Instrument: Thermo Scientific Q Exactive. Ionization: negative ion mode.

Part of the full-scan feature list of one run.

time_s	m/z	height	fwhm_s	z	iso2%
264	124.051	3.4e5	2	-	-
264	141.070	2.7e5	2	-	-
264	164.042	1.6e5	43	-	-
264	213.015	7.0e4	21	-	-
264	146.025	6.8e4	77	-	-
264	83.049	6.3e4	6	-	-
264	122.061	6.3e4	12	-	-
264	178.089	5.8e4	11	-	-
264	133.992	4.9e4	12	-	-
264	224.031	4.0e4	18	-	-
264	329.161	3.8e4	13	-	-
264	259.119	2.6e5	37	-	-
264	135.971	1.8e5	43	-	-
264	135.045	1.8e5	188	-	-
264	277.129	1.6e5	25	-	-
264	103.025	9.3e4	32	-	-
264	333.156	7.9e4	17	-	-
264	111.045	7.1e4	33	-	-
264	120.980	6.1e4	13	-	-
264	275.114	6.0e4	15	-	-
264	153.092	4.7e4	14	-	-
264	212.031	4.7e4	13	-	-
264	315.145	4.7e4	19	-	-
264	110.036	4.5e4	146	-	-
264	368.156	4.4e4	13	-	-
264	236.096	4.4e4	13	-	-
264	195.077	4.2e4	28	-	-
264	225.113	3.6e4	12	-	-
264	163.988	3.4e4	22	-	-
264	185.093	3.4e4	12	-	-
264	327.181	3.3e4	7	-	-
264	195.103	3.2e4	11	-	-
264	146.054	3.1e4	33	-	-
264	315.181	3.0e4	12	-	-
264	301.129	2.9e4	15	-	-
265	113.061	2.6e5	11	-	-
265	180.030	1.2e5	41	-	-
265	161.082	1.1e5	45	-	-
265	459.327	9.2e4	17	1	-
265	273.134	9.0e4	21	-	-
265	363.203	8.6e4	9	-	-
265	281.108	8.5e4	15	-	-
265	219.087	7.8e4	14	-	-
265	105.955	7.2e4	9	-	-
265	275.150	7.0e4	11	-	-
265	136.017	6.6e4	166	-	-
265	150.921	6.3e4	9	-	-
265	152.035	5.9e4	125	-	-
265	95.050	5.7e4	11	-	-
265	164.984	5.5e4	55	-	-
265	379.197	5.2e4	8	-	-
265	140.035	4.5e4	12	-	-
265	230.103	4.4e4	12	-	-
265	257.103	4.2e4	20	-	-
265	212.060	4.0e4	12	-	-
265	359.171	3.9e4	8	-	-
265	235.119	3.9e4	19	-	-
265	357.192	3.8e4	9	-	-
265	319.176	3.7e4	11	-	-
265	109.030	3.7e4	17	-	-
265	200.023	3.6e4	19	-	-
265	263.150	3.1e4	5	-	-
266	185.082	2.2e5	140	-	-
266	97.066	2.1e5	19	-	-
266	126.012	1.7e5	11	-	-
266	233.103	1.1e5	28	-	-
266	305.161	1.0e5	10	-	-
266	217.108	9.7e4	20	-	-
266	181.009	9.0e4	39	-	-
266	87.020	6.3e4	12	-	-
266	137.061	5.9e4	13	-	-
266	375.203	5.7e4	9	-	-
266	421.244	5.2e4	10	-	-
266	81.953	4.9e4	11	-	-
266	139.076	4.7e4	17	-	-
266	137.072	4.6e4	14	-	-
266	349.187	4.6e4	17	-	-
266	246.003	4.2e4	62	-	-
266	345.192	3.9e4	15	-	-
266	176.984	3.9e4	37	-	-
266	351.166	3.7e4	19	-	-
266	373.187	3.6e4	22	-	-
266	303.181	3.6e4	8	-	-
266	403.234	3.6e4	7	-	-
266	139.051	3.6e4	29	-	-
266	153.056	3.4e4	145	-	-
266	231.124	3.3e4	32	-	-
266	152.919	2.9e4	7	-	-
266	138.988	2.8e5	23	-	-
266	155.071	2.7e5	14	-	-
266	143.991	2.5e5	16	-	-
266	177.077	1.8e5	32	-	-
266	121.972	1.3e5	22	-	-
266	215.051	1.2e5	12	-	-
266	163.024	1.1e5	8	-	-
266	317.161	1.0e5	13	-	-
266	124.991	1.0e5	19	-	-
266	95.025	1.0e5	152	-	-
266	102.020	8.1e4	11	-	-
266	129.019	7.9e4	18	-	-
266	347.171	7.0e4	11	-	-
266	83.001	6.6e4	18	-	-
266	335.171	6.2e4	13	-	-
266	198.954	5.9e4	16	-	-
266	281.098	5.6e4	12	-	-
266	167.071	5.2e4	57	-	-
266	168.030	4.1e4	40	-	-
266	405.213	4.0e4	14	-	-
266	331.140	3.8e4	7	-	-
266	83.050	3.7e4	8	-	-
266	245.139	3.7e4	11	-	-
266	352.213	3.6e4	11	-	-
266	319.140	3.4e4	12	-	-
266	345.155	3.2e4	11	-	-
266	437.239	3.2e4	11	-	-
266	280.078	3.1e4	33	-	-
266	151.076	3.1e4	7	-	-
266	213.113	3.0e4	8	-	-
266	393.213	3.0e4	19	-	-
267	159.887	1.6e5	14	-	-
267	190.036	1.4e5	11	-	-
267	187.003	8.5e4	11	-	-
267	184.098	8.4e4	14	-	-
267	291.145	8.1e4	36	-	-
267	137.991	7.2e4	14	-	-
267	201.049	7.1e4	9	-	-
267	321.155	5.3e4	11	-	-
267	98.949	4.9e4	51	-	-
267	84.009	4.6e4	178	-	-
267	419.229	4.6e4	13	-	-
267	85.004	4.4e4	32	-	-
267	387.202	4.1e4	9	-	-
267	199.009	4.1e4	14	-	-
267	224.166	3.6e4	14	-	-
267	205.004	3.5e4	6	-	-
267	269.139	3.4e4	20	-	-
267	380.156	3.0e4	21	-	-
267	140.072	2.9e4	34	-	-
267	124.051	3.2e5	4	-	-
267	114.936	2.4e5	14	-	-
267	117.056	1.8e5	107	-	-
267	117.069	1.4e5	11	-	-
267	241.108	8.9e4	9	-	-
267	331.176	6.2e4	12	-	-
267	361.187	6.2e4	11	-	-
267	191.020	5.5e4	29	-	-
267	271.119	4.9e4	12	-	-
267	391.197	4.4e4	13	-	-
267	260.122	4.1e4	18	-	-
267	153.031	4.0e4	33	-	-
267	200.093	3.4e4	10	-	-
267	191.108	3.2e4	84	-	-
267	229.144	2.8e4	13	-	-
268	203.092	1.2e5	19	-	-
268	139.015	6.9e4	24	-	-
268	301.166	6.5e4	22	-	-
268	261.134	6.0e4	15	-	-
268	283.155	3.5e4	11	-	-
268	118.030	3.4e4	105	-	-
268	287.150	3.2e4	33	-	-
268	207.990	3.2e4	17	-	-
268	120.976	2.9e4	9	-	-
268	298.156	2.8e4	6	-	-
268	239.087	2.8e4	5	-	-
268	127.040	1.4e5	100	-	-
268	147.066	7.2e4	37	-	-
268	183.037	4.3e4	16	-	-
268	125.036	3.1e4	69	-	-
269	141.070	3.1e5	11	-	-
269	196.025	4.3e4	19	-	-
269	219.124	3.5e4	20	-	-
269	223.028	3.2e4	35	-	-
269	161.884	2.8e4	17	-	-
270	140.963	3.0e5	9	-	-
270	182.920	5.8e4	9	-	-
270	438.198	3.6e4	22	-	-
271	155.083	3.0e4	12	-	-
272	116.036	5.3e4	27	-	-
273	116.112	1.8e5	8	-	-
273	101.981	4.4e4	30	-	-
273	116.032	2.3e5	13	-	-
274	118.969	3.6e4	10	-	-
274	151.023	3.1e4	18	-	-
275	140.963	3.3e5	10	-	-
275	127.001	2.4e5	99	-	-
276	182.921	1.3e5	14	-	-
277	123.964	1.1e5	14	-	-
277	269.964	4.2e4	41	-	-
277	118.969	3.6e4	4	-	-
277	311.975	5.3e4	43	-	-
278	288.014	7.2e4	41	-	-
279	254.982	9.4e4	38	-	-
279	123.989	4.8e4	52	-	-
280	182.921	1.3e5	4	-	-
280	143.916	9.9e4	24	-	-
280	83.001	3.8e4	10	-	-
280	120.988	3.8e4	16	-	-
280	134.895	3.2e4	14	-	-
280	124.051	1.3e5	7	-	-
280	148.906	1.3e5	7	-	-
